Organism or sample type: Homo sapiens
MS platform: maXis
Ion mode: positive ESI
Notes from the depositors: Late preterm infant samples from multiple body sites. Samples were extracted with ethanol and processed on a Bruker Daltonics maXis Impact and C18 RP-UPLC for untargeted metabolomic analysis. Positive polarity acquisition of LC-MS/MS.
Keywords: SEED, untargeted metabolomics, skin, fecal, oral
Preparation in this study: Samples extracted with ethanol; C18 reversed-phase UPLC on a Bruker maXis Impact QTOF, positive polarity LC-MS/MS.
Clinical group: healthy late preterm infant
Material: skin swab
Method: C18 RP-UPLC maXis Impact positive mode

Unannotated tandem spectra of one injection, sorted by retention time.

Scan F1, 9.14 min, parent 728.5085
```
'389.2529': 2
'563.3821': 2
'621.3768': 2
'725.4394': 2
'725.5030': 15
'725.8386': 13
'725.9825': 2
'726.1699': 15
'726.5116': 11
'726.8447': 4
'728.5061': 100
```

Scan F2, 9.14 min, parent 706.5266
```
'87.0434': 5
'108.0870': 13
'115.0766': 20
'117.0904': 26
'157.1257': 11
'166.1260': 5
'175.1353': 18
'233.1754': 12
'365.1412': 100
'366.1410': 18
'703.5402': 7
```

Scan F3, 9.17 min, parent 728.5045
```
'117.0925': 1
'175.1359': 1
'186.1300': 1
'337.1083': 1
'389.2583': 2
'447.2951': 1
'505.3440': 1
'563.3834': 2
'621.4234': 1
'679.4615': 1
'725.5012': 9
'725.8353': 11
'726.1741': 10
'726.5071': 5
'726.8503': 1
'728.5063': 100
```

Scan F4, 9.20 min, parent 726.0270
```
'117.0916': 57
'175.1359': 82
'186.1293': 56
'331.2039': 44
'337.1089': 87
'389.2578': 77
'447.3006': 70
'505.3394': 100
'563.3850': 51
'621.4297': 39
'679.4692': 35
'723.4046': 64
'723.6003': 48
```

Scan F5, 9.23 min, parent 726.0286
```
'115.0760': 26
'117.0937': 41
'157.1021': 22
'175.1320': 32
'186.1257': 20
'233.1782': 26
'337.1092': 100
'389.2561': 36
'409.7811': 19
'447.2947': 40
'467.3021': 19
'505.3380': 21
'563.3841': 26
'621.4209': 19
'679.4622': 24
'723.4278': 20
```

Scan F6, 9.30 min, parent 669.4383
```
'646.9335': 5
'667.4139': 16
'669.4387': 100
```

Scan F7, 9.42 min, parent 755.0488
```
'115.0787': 45
'117.0925': 58
'157.1043': 45
'175.1328': 60
'186.1268': 56
'313.1973': 41
'337.1082': 62
'389.2566': 90
'445.2831': 52
'447.3007': 45
'448.2984': 44
'505.3438': 100
'621.4227': 53
'737.5021': 39
'751.5115': 43
```

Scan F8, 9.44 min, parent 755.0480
```
'115.0733': 76
'157.1064': 72
'175.1358': 55
'186.1266': 70
'233.1761': 68
'337.1071': 75
'389.2471': 70
'505.3413': 74
'563.3790': 73
'563.4053': 100
'621.4198': 90
```

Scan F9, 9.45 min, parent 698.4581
```
'337.1060': 5
'338.1192': 4
'384.3277': 5
'675.4570': 8
'675.9477': 9
'698.4569': 100
```

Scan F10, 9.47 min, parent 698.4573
```
'101.0630': 6
'337.1111': 7
'384.3253': 7
'401.3679': 6
'406.3757': 5
'666.6085': 5
'675.4573': 5
'675.9576': 5
'698.4568': 100
```

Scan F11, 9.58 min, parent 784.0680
```
'115.0758': 48
'117.0912': 76
'157.1051': 45
'157.1247': 39
'186.1275': 60
'337.1114': 44
'389.2568': 100
'447.3083': 39
'563.3811': 60
'621.4120': 45
'679.4655': 58
'725.5053': 43
'725.8326': 72
'737.4721': 47
```

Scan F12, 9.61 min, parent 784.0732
```
'117.0903': 60
'175.1353': 50
'186.1270': 99
'215.1459': 50
'337.1100': 86
'389.2549': 71
'447.2890': 96
'448.2973': 59
'503.3291': 43
'505.3355': 46
'621.4205': 82
'679.4689': 71
'680.4574': 41
'725.8427': 100
```

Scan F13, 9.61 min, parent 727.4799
```
'87.0418': 7
'108.0866': 9
'117.0892': 5
'176.1352': 5
'505.3444': 8
'704.4721': 6
'704.9774': 5
'725.5035': 31
'725.8374': 39
'727.4759': 100
```

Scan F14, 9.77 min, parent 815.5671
```
'117.0943': 1
'157.1067': 1
'175.1330': 1
'215.1459': 1
'337.1097': 2
'389.2499': 1
'390.2638': 1
'447.2941': 3
'505.3372': 1
'563.3832': 2
'621.4166': 2
'679.4708': 1
'795.5482': 1
'815.5673': 100
```

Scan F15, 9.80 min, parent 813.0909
```
'117.0925': 100
'186.1243': 47
'337.1048': 93
'389.2669': 46
'447.2958': 64
'505.3358': 65
'563.3795': 96
'679.4708': 62
'737.5116': 46
```

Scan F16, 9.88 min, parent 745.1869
```
'337.1095': 6
'745.1844': 100
```

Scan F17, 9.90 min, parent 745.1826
```
'337.1068': 7
'417.2505': 5
'745.1824': 100
```

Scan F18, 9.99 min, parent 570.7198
```
'203.0933': 8
'262.1374': 5
'570.7219': 100
```

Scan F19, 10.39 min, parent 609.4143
```
'115.0761': 3
'117.0892': 2
'174.0753': 4
'331.2061': 2
'447.3034': 2
'564.3856': 2
'609.4180': 100
```

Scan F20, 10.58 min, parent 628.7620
```
'174.0722': 2
'232.1177': 4
'250.8654': 3
'286.8858': 3
'351.2275': 2
'447.2957': 4
'505.3338': 3
'621.4261': 3
'628.7617': 100
```

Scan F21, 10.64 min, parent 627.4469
```
'117.0900': 6
'174.0750': 7
'175.1338': 6
'203.0919': 8
'232.1132': 10
'261.1345': 7
'286.8808': 5
'313.2011': 5
'389.2522': 6
'409.7742': 8
'438.2924': 10
'447.2963': 8
'467.3138': 11
'505.3497': 7
'542.0161': 6
'554.3670': 5
'560.0229': 4
'563.3870': 6
'621.4182': 6
'624.0383': 100
'624.3721': 5
'625.0424': 17
```

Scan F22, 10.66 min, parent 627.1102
```
'117.0923': 4
'155.0771': 5
'174.0682': 5
'203.0933': 8
'232.1159': 11
'380.2477': 5
'389.2509': 9
'409.2697': 5
'409.7620': 5
'447.2995': 8
'467.3068': 6
'496.3320': 8
'505.3423': 5
'542.0118': 10
'559.9938': 5
'563.3745': 4
'621.4265': 6
'623.0362': 13
'623.9056': 4
'624.0382': 100
'624.3829': 6
'625.0439': 19
```

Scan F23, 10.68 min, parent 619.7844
```
'289.9432': 4
'331.9556': 7
'351.2253': 3
'351.9632': 7
'353.9582': 5
'389.2539': 3
'393.9716': 17
'395.9662': 4
'409.2686': 4
'413.9796': 12
'415.9733': 12
'438.2858': 4
'447.2955': 4
'455.9909': 16
'457.9843': 5
'475.9951': 23
'477.9921': 38
'478.9902': 4
'496.3310': 3
'540.0081': 100
'541.0116': 9
'558.0193': 37
```

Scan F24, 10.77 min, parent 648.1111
```
'337.1061': 72
'338.1114': 20
'447.2910': 6
'648.1091': 100
```

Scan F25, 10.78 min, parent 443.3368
```
'399.2347': 5
'443.3378': 100
```

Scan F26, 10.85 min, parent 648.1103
```
'117.0936': 1
'157.1047': 3
'174.0739': 2
'249.0620': 1
'261.1379': 2
'337.1081': 20
'338.1075': 3
'380.2488': 4
'389.2554': 3
'409.2669': 2
'438.2895': 3
'438.7972': 1
'447.2966': 4
'448.2984': 2
'496.3299': 3
'505.3376': 2
'525.8502': 1
'563.3798': 4
'564.3833': 1
'597.3049': 1
'621.4172': 4
'648.1093': 100
```

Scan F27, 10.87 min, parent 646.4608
```
'117.0922': 28
'174.0723': 35
'175.0727': 25
'203.0930': 38
'233.1743': 22
'337.1081': 100
'342.2214': 27
'380.2479': 57
'380.7518': 18
'389.2530': 34
'409.2735': 36
'409.7726': 24
'438.2890': 28
'447.2953': 45
'448.3030': 23
'467.3132': 37
'496.3329': 27
'505.3469': 46
'525.3490': 27
'563.3756': 41
'583.3945': 22
'621.4177': 41
```

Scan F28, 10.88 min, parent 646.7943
```
'117.0914': 44
'157.1247': 15
'174.0714': 27
'175.0722': 20
'186.1244': 19
'203.0952': 21
'232.1142': 34
'337.1072': 100
'371.2433': 22
'380.2460': 22
'389.2521': 38
'409.2687': 39
'409.7727': 31
'438.2874': 28
'447.2950': 60
'466.3024': 23
'467.3106': 39
'496.8453': 17
'505.3438': 31
'525.3575': 26
'563.3798': 26
'621.4200': 51
```

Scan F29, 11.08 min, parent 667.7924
```
'117.0921': 4
'232.1159': 3
'331.2100': 2
'351.2273': 3
'380.2475': 3
'389.2465': 2
'409.2699': 4
'438.2867': 6
'447.2977': 4
'467.3061': 5
'495.3191': 2
'496.3357': 2
'505.3283': 4
'525.3503': 5
'563.3798': 4
'583.8957': 2
'603.4152': 2
'612.4162': 2
'621.4127': 3
'622.4303': 2
'667.7904': 100
```

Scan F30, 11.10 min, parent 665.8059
```
'157.1227': 30
'186.1238': 30
'232.1155': 50
'233.1758': 28
'313.2069': 40
'331.2138': 49
'342.2187': 42
'380.2499': 91
'389.2570': 36
'409.2601': 50
'409.7734': 36
'438.2920': 77
'447.2949': 97
'448.2974': 31
'467.3122': 100
'496.3328': 35
'505.3354': 68
'525.3539': 61
'554.3745': 37
'563.3703': 64
'621.4184': 41
'663.4590': 47
```

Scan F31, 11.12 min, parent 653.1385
```
'87.0451': 5
'99.0814': 4
'108.0877': 9
'117.0921': 8
'137.1071': 7
'166.1304': 5
'175.1338': 10
'176.1372': 4
'186.1247': 5
'195.1468': 5
'233.1753': 8
'313.2009': 4
'337.1069': 100
'338.1098': 18
'389.2436': 5
'505.3364': 11
'563.3823': 4
'621.4203': 6
```

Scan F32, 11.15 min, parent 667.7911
```
'117.0916': 3
'186.1241': 3
'322.2048': 2
'371.2451': 2
'380.2488': 4
'380.7530': 2
'389.2496': 3
'409.2707': 4
'409.7712': 2
'438.2892': 5
'438.7914': 3
'447.2950': 5
'467.3098': 4
'496.3283': 2
'496.8365': 2
'505.3376': 4
'525.3502': 2
'525.8563': 2
'554.3685': 2
'563.3770': 3
'621.4193': 5
'667.7905': 100
```

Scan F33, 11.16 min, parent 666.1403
```
'117.0904': 49
'155.0791': 38
'157.1214': 36
'175.1310': 45
'313.1965': 42
'351.2268': 54
'380.2480': 50
'389.2522': 86
'409.2699': 57
'409.7722': 52
'438.2889': 92
'447.2942': 92
'467.3166': 100
'467.8111': 41
'496.3371': 44
'496.8335': 44
'505.3374': 71
'525.3439': 44
'554.3769': 54
'563.3807': 67
'621.4224': 56
'622.4274': 44
```

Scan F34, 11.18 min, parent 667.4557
```
'117.0906': 2
'175.1344': 2
'232.1139': 2
'351.2266': 2
'371.2366': 2
'380.2522': 4
'389.2529': 2
'409.2687': 6
'438.2853': 3
'438.7881': 2
'447.2964': 4
'467.3101': 4
'467.8151': 2
'496.3365': 3
'505.3371': 5
'525.3500': 3
'554.3720': 2
'563.3779': 3
'612.4156': 2
'621.4201': 4
'661.4482': 2
'667.4550': 100
```

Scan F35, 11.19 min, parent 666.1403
```
'117.0907': 49
'157.1029': 37
'157.1224': 55
'186.1269': 36
'233.1783': 36
'313.1970': 37
'331.2121': 38
'371.2476': 38
'380.2440': 55
'389.2537': 59
'409.2669': 78
'438.2924': 48
'438.7943': 52
'447.2943': 100
'467.3085': 73
'496.3271': 47
'496.8365': 46
'505.3357': 88
'525.3515': 55
'525.8524': 44
'563.3739': 74
'621.4216': 54
```

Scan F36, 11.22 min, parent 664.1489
```
'117.0904': 57
'186.1270': 43
'313.2031': 44
'331.2113': 40
'351.2265': 32
'389.2564': 56
'409.2712': 100
'409.7709': 35
'438.2924': 68
'438.7889': 43
'447.2958': 81
'467.3086': 60
'467.8150': 35
'496.3319': 48
'496.8336': 39
'505.3332': 70
'506.3418': 34
'525.3503': 58
'525.8586': 50
'563.3831': 48
'583.4019': 34
'621.4179': 67
```

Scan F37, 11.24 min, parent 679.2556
```
'288.8849': 5
'290.8731': 5
'337.1036': 57
'338.1069': 7
'365.1376': 100
'366.1406': 19
'367.1443': 5
'380.2458': 4
'677.1188': 8
'677.4080': 18
```

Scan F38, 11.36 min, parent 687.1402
```
'117.0894': 2
'157.1035': 3
'273.1839': 3
'337.1048': 4
'342.2276': 3
'351.2239': 4
'380.7479': 3
'409.2708': 8
'409.7700': 2
'438.2924': 5
'447.2960': 5
'467.3141': 5
'467.8120': 2
'496.3300': 4
'496.8324': 2
'505.3329': 4
'525.3554': 5
'525.8570': 2
'563.3783': 3
'621.4203': 4
'679.4636': 4
'687.1389': 100
```

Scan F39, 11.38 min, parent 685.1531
```
'175.1358': 24
'186.1240': 31
'215.1500': 30
'313.2057': 25
'351.2249': 39
'380.2447': 32
'389.2533': 47
'409.2687': 100
'409.7780': 28
'438.2900': 70
'438.7911': 32
'447.2941': 49
'448.2996': 26
'467.3110': 51
'467.8123': 32
'496.3319': 34
'505.3376': 75
'525.3571': 27
'554.3683': 32
'563.3820': 60
'621.4209': 56
'679.4612': 58
```

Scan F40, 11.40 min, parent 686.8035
```
'175.1357': 2
'186.1254': 2
'215.1461': 2
'233.1766': 2
'351.2306': 3
'380.2502': 4
'380.7475': 3
'389.2490': 3
'409.2714': 5
'409.7750': 2
'438.2948': 4
'447.2922': 4
'467.3070': 4
'467.8120': 3
'505.3367': 4
'525.3515': 3
'554.3757': 3
'563.3788': 5
'621.4185': 4
'679.4628': 4
'680.4683': 2
'686.8037': 100
```

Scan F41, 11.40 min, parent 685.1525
```
'117.0913': 68
'342.2234': 49
'351.2302': 47
'380.2476': 67
'389.2530': 77
'409.2675': 74
'409.7666': 66
'438.2888': 87
'438.7900': 51
'447.2907': 92
'467.3115': 77
'467.8121': 70
'496.3350': 83
'496.8300': 53
'505.3401': 51
'525.3532': 59
'525.8623': 49
'554.3721': 49
'563.3835': 83
'621.4262': 63
'622.4268': 49
'679.4593': 100
```

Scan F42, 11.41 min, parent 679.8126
```
'117.0908': 10
'337.1068': 41
'338.1133': 9
'365.1372': 100
'366.1400': 29
'371.2443': 7
'380.2437': 10
'389.2534': 10
'409.2715': 13
'409.7729': 10
'438.2901': 18
'438.7925': 11
'447.2959': 17
'467.3087': 12
'467.8058': 7
'496.3355': 9
'496.8349': 10
'505.3380': 11
'525.3602': 9
'563.3762': 8
'621.4204': 9
'677.4161': 11
```

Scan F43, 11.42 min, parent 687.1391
```
'117.0920': 2
'157.1030': 1
'337.1045': 2
'380.2474': 4
'389.2523': 3
'409.2699': 4
'409.7706': 3
'429.2804': 1
'438.2939': 6
'438.7946': 3
'447.2935': 6
'467.3107': 5
'467.8153': 2
'496.3351': 2
'496.8413': 2
'505.3347': 4
'525.3564': 3
'563.3784': 4
'621.4185': 4
'679.4592': 4
'680.4713': 2
'687.1378': 100
```

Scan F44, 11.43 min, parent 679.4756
```
'157.1218': 10
'175.1326': 11
'337.1070': 43
'338.1095': 10
'351.2252': 11
'365.1367': 100
'366.1458': 19
'380.2462': 24
'389.2538': 16
'409.2707': 32
'409.7695': 12
'438.2922': 17
'447.2953': 16
'467.3119': 10
'496.3369': 19
'505.3408': 10
'525.3491': 14
'525.8535': 10
'554.3717': 10
'563.3832': 11
'621.4188': 12
'679.4689': 10
```

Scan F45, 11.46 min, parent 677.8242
```
'175.1362': 8
'186.1243': 8
'288.8810': 11
'313.1987': 9
'337.1065': 55
'338.1135': 10
'342.7194': 8
'351.2355': 8
'351.7302': 11
'365.1381': 100
'366.1388': 18
'380.2486': 13
'389.2539': 15
'409.2719': 19
'438.2881': 25
'447.2938': 21
'467.3093': 26
'496.3290': 13
'496.8330': 12
'497.3373': 8
'505.3340': 15
'621.4142': 9
```

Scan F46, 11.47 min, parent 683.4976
```
'117.0910': 46
'157.1030': 40
'186.1261': 32
'351.2304': 32
'366.1346': 34
'380.2487': 54
'389.2522': 51
'409.2710': 80
'409.7680': 33
'438.2890': 100
'438.7883': 39
'447.2916': 93
'467.3129': 90
'467.8132': 40
'496.3311': 33
'496.8296': 52
'505.3351': 69
'525.3548': 46
'563.3717': 63
'583.3934': 35
'621.4208': 87
'679.4640': 61
```

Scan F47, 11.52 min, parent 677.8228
```
'99.0816': 7
'117.0911': 12
'175.1353': 13
'186.1236': 9
'288.8839': 11
'337.1044': 39
'351.2337': 8
'365.1386': 100
'366.1393': 19
'371.2392': 8
'380.2466': 16
'389.2552': 13
'409.2688': 16
'438.2893': 20
'447.2957': 15
'467.3099': 8
'467.8130': 10
'496.3356': 10
'496.8322': 7
'505.3387': 20
'525.3517': 17
'563.3715': 8
```

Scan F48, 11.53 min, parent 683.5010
```
'117.0900': 68
'157.1031': 39
'175.1331': 41
'337.1087': 42
'342.2216': 39
'365.1360': 62
'366.1399': 61
'371.2470': 37
'389.2553': 78
'409.2683': 88
'409.7681': 49
'438.2875': 63
'438.7883': 45
'447.2924': 88
'467.3108': 100
'496.3320': 48
'505.3382': 88
'525.3578': 59
'563.3745': 39
'621.4164': 69
'679.4603': 75
'680.4719': 39
```

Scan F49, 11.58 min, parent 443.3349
```
'179.0674': 6
'259.0336': 6
'389.1731': 8
'399.2426': 7
'441.3179': 6
'443.3372': 100
```

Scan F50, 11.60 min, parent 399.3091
```
'115.9633': 26
'117.9624': 8
'133.9743': 6
'399.3097': 100
```

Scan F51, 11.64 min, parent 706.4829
```
'117.0905': 4
'175.1301': 4
'186.1236': 4
'331.2188': 3
'351.2255': 6
'365.1382': 46
'366.1390': 9
'380.2443': 3
'389.2600': 4
'409.2632': 6
'437.2784': 3
'438.2906': 12
'438.7831': 3
'447.2953': 4
'467.3088': 9
'496.8350': 5
'505.3341': 4
'525.3498': 4
'554.8797': 3
'563.3859': 5
'679.4651': 4
'706.4858': 100
```

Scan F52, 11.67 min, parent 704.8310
```
'190.9022': 13
'313.2017': 11
'331.2058': 15
'342.2219': 15
'365.1357': 100
'366.1395': 27
'380.2490': 14
'389.2505': 22
'400.2630': 10
'409.2695': 22
'438.2863': 33
'447.3006': 23
'467.3120': 21
'467.8089': 13
'496.3269': 30
'496.8354': 13
'505.3363': 18
'525.8480': 12
'554.3678': 11
'554.8759': 12
'621.4176': 17
'679.4613': 23
```

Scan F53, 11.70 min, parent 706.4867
```
'175.1347': 2
'186.1265': 3
'313.2011': 2
'351.2267': 2
'365.1384': 18
'366.1409': 3
'371.2426': 5
'380.2503': 4
'389.2518': 4
'409.2705': 5
'438.2904': 5
'438.7905': 3
'447.2915': 4
'467.3107': 5
'467.8120': 2
'496.3359': 2
'505.3356': 3
'525.3446': 4
'563.3756': 3
'621.4190': 3
'679.4578': 6
'706.4837': 100
```

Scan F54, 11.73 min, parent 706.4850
```
'186.1261': 3
'351.2255': 3
'365.1378': 14
'366.1428': 2
'380.2454': 3
'380.7520': 2
'389.2508': 4
'409.2668': 3
'409.7709': 2
'438.2892': 4
'438.7900': 3
'447.2971': 6
'467.3137': 5
'467.8113': 2
'496.3311': 5
'505.3358': 4
'525.3505': 3
'554.3672': 2
'563.3797': 3
'621.4238': 4
'679.4655': 4
'706.4853': 100
```

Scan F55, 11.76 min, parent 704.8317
```
'117.0914': 29
'351.2247': 21
'365.1385': 100
'371.2388': 19
'380.2509': 36
'389.2509': 26
'409.2690': 77
'409.7686': 33
'438.2865': 50
'438.7892': 29
'447.2916': 30
'467.3104': 59
'467.8134': 23
'496.3280': 37
'496.8348': 27
'505.3421': 44
'525.3495': 28
'554.3795': 24
'563.3727': 27
'583.3904': 19
'621.4166': 35
'679.4596': 47
```

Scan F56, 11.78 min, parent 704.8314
```
'117.0906': 31
'157.1040': 28
'313.2017': 24
'351.2262': 25
'365.1373': 100
'366.1407': 22
'380.2439': 41
'389.2507': 51
'409.2684': 55
'409.7672': 22
'438.2912': 56
'447.2909': 50
'467.3112': 42
'467.8166': 20
'496.3305': 36
'496.8300': 31
'505.3376': 36
'525.3535': 29
'554.3793': 20
'563.3824': 35
'621.4193': 42
'679.4656': 52
```

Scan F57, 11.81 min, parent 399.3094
```
'115.9657': 14
'133.9733': 5
'135.9714': 5
'247.9334': 5
'399.3105': 100
```

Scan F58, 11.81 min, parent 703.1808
```
'117.0913': 45
'157.1049': 26
'175.1322': 47
'365.1374': 100
'371.2428': 26
'380.2445': 30
'380.7505': 28
'389.2539': 32
'409.2670': 65
'409.7681': 41
'438.2879': 73
'438.7906': 38
'447.2917': 87
'467.3050': 55
'496.3308': 50
'496.8294': 29
'505.3348': 54
'525.3525': 59
'563.3694': 46
'621.4211': 38
'622.4250': 25
'679.4666': 38
```

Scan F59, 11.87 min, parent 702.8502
```
'175.1323': 36
'186.1273': 32
'313.2011': 27
'351.2299': 46
'365.1392': 100
'380.2478': 59
'380.7467': 38
'389.2523': 64
'409.2681': 52
'409.7674': 39
'438.2911': 60
'447.2979': 89
'467.3077': 59
'467.8154': 29
'496.3338': 58
'496.8311': 35
'505.3316': 50
'525.3544': 42
'554.3710': 38
'563.3784': 32
'621.4205': 43
'679.4606': 50
```

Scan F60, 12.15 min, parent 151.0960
```
'83.0587': 15
'91.0544': 13
'92.0492': 19
'95.0596': 19
'96.0774': 44
'98.0836': 32
'106.0643': 14
'107.0722': 29
'108.0700': 19
'109.0751': 100
'110.0807': 58
'111.0883': 19
'121.0816': 14
'122.0968': 68
'123.0889': 24
'125.1062': 30
'133.0751': 34
'134.0711': 18
'136.0985': 57
'149.0767': 17
'149.1069': 24
```

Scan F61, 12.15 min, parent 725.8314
```
'140.0693': 4
'158.9663': 5
'226.9521': 16
'252.8777': 6
'317.9030': 7
'320.8649': 12
'388.8421': 4
'409.7676': 3
'525.3480': 5
'706.8181': 3
'725.8335': 100
```

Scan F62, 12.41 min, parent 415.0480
```
'105.0327': 41
'148.9886': 2
'149.0601': 100
'150.0636': 10
'150.9840': 13
'168.9941': 5
'176.9958': 2
'195.0111': 12
'196.0130': 3
'212.9846': 13
'213.9904': 2
'220.9908': 4
'230.9947': 5
'237.0053': 2
'238.9991': 21
'240.0029': 2
'257.0095': 3
'265.0164': 5
'283.0261': 28
'284.0292': 2
'343.0296': 2
```

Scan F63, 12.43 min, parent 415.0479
```
'105.0323': 26
'106.0372': 2
'149.0599': 100
'150.0625': 8
'150.9843': 11
'168.9946': 4
'177.0016': 4
'194.9721': 3
'195.0114': 10
'212.9838': 10
'220.9906': 3
'230.9959': 4
'239.0010': 20
'240.0047': 3
'257.0103': 2
'265.0162': 2
'283.0254': 19
'284.0273': 4
'415.0432': 3
```
